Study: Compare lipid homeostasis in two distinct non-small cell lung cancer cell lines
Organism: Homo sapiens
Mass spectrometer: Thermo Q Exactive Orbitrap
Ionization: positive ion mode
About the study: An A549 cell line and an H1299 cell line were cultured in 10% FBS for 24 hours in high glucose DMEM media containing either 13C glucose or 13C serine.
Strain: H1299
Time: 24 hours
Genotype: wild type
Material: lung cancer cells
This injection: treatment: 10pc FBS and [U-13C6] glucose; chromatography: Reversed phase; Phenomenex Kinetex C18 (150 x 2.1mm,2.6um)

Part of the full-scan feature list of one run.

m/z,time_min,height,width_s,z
789.6891,14.74,1.7e6,5,-
812.7390,14.74,1.4e6,5,1
879.6709,14.74,9.2e5,17,-
880.6741,14.74,9.2e5,18,-
648.6294,14.74,6.2e5,5,1
872.7711,14.74,5.2e5,28,1
884.6876,14.74,3.8e5,17,-
798.6921,14.75,3.0e6,5,1
810.7323,14.75,1.3e6,6,1
838.7757,14.75,7.6e5,6,-
630.6188,14.75,7.0e5,5,1
840.7826,14.75,5.8e5,6,-
842.7894,14.75,4.7e5,5,1
832.6627,14.76,2.1e6,6,1
792.6720,14.76,1.8e6,6,1
830.6550,14.76,1.7e6,7,1
842.6970,14.76,1.5e6,6,1
836.7694,14.76,1.3e6,6,-
806.7189,14.76,1.1e6,6,1
829.6517,14.76,1.1e6,7,-
850.7244,14.76,8.3e5,6,1
854.7379,14.76,5.8e5,6,1
878.8174,14.76,5.7e5,31,1
634.6317,14.76,4.8e5,5,1
652.6427,14.76,4.0e5,6,1
689.5825,14.76,3.7e5,9,-
800.6437,14.76,3.1e5,6,-
838.6837,14.77,1.5e6,6,-
878.6674,14.77,1.5e6,17,-
840.6902,14.77,1.4e6,6,1
781.6618,14.77,1.2e6,8,1
846.7103,14.77,6.4e5,6,-
848.7170,14.77,6.1e5,7,1
888.7011,14.77,4.6e5,16,-
916.6799,14.77,3.8e5,8,1
921.6971,14.77,3.8e5,7,1
896.6370,14.77,3.7e5,17,-
885.6910,14.77,3.1e5,19,-
874.6541,14.77,3.0e6,16,1
846.6385,14.77,1.2e6,7,1
920.6936,14.77,3.4e5,7,-
890.7081,14.79,4.5e5,17,1
809.6501,14.80,7.3e5,6,1
624.5568,14.80,3.6e5,7,-
856.6882,14.80,3.5e5,7,-
802.5735,14.81,7.0e5,5,1
821.6568,14.81,6.3e5,6,-
745.7085,14.81,5.2e5,10,1
854.6813,14.81,5.2e5,6,-
797.7020,14.81,3.7e5,6,-
887.6978,14.81,3.3e5,17,-
809.6174,14.82,2.8e6,6,1
828.5886,14.82,9.5e5,7,1
627.5670,14.82,6.7e5,6,1
799.7107,14.82,4.3e5,5,-
801.7172,14.82,3.1e5,6,-
791.6821,14.83,6.5e5,6,1
592.5295,14.83,4.5e5,6,1
844.7232,14.84,2.4e6,7,1
839.7721,14.84,6.7e5,6,-
600.5199,14.84,4.8e5,12,-
846.5997,14.84,3.1e5,6,-
877.7001,14.85,6.8e5,10,-
841.7784,14.85,4.7e5,7,-
824.6170,14.86,2.9e6,6,1
608.6254,14.86,2.0e6,5,-
626.6357,14.86,1.9e6,6,-
839.6834,14.86,9.8e5,12,-
821.7354,14.86,7.4e5,5,-
799.7545,14.86,4.5e5,17,-
847.7107,14.86,4.1e5,13,-
591.6202,14.86,3.6e5,5,-
665.5981,14.86,3.3e5,5,-
800.6542,14.87,9.7e5,18,-
837.7650,14.87,7.0e5,6,-
601.5913,14.88,1.9e6,5,1
790.6340,14.88,1.7e6,7,-
599.5846,14.88,1.6e6,6,-
597.5780,14.88,1.4e6,5,1
613.6315,14.88,1.3e6,5,1
606.6094,14.88,7.7e5,6,-
595.5710,14.88,6.8e5,5,-
883.7209,14.88,5.9e5,11,-
582.6078,14.88,5.7e5,5,1
793.6435,14.88,5.4e5,6,-
629.5878,14.88,4.6e5,10,1
556.5354,14.88,3.8e5,4,-
624.6115,14.88,3.1e5,6,-
586.5410,14.89,2.6e6,6,1
570.5675,14.89,2.0e6,5,-
578.5944,14.89,1.9e6,6,1
575.5843,14.89,1.8e6,6,-
611.6248,14.89,1.7e6,5,1
607.6117,14.89,1.4e6,5,1
603.5986,14.89,1.3e6,6,1
589.5505,14.89,1.3e6,6,1
609.6198,14.89,1.3e6,4,-
610.6223,14.89,1.1e6,5,-
605.6052,14.89,1.1e6,5,-
560.5341,14.89,1.0e6,5,-
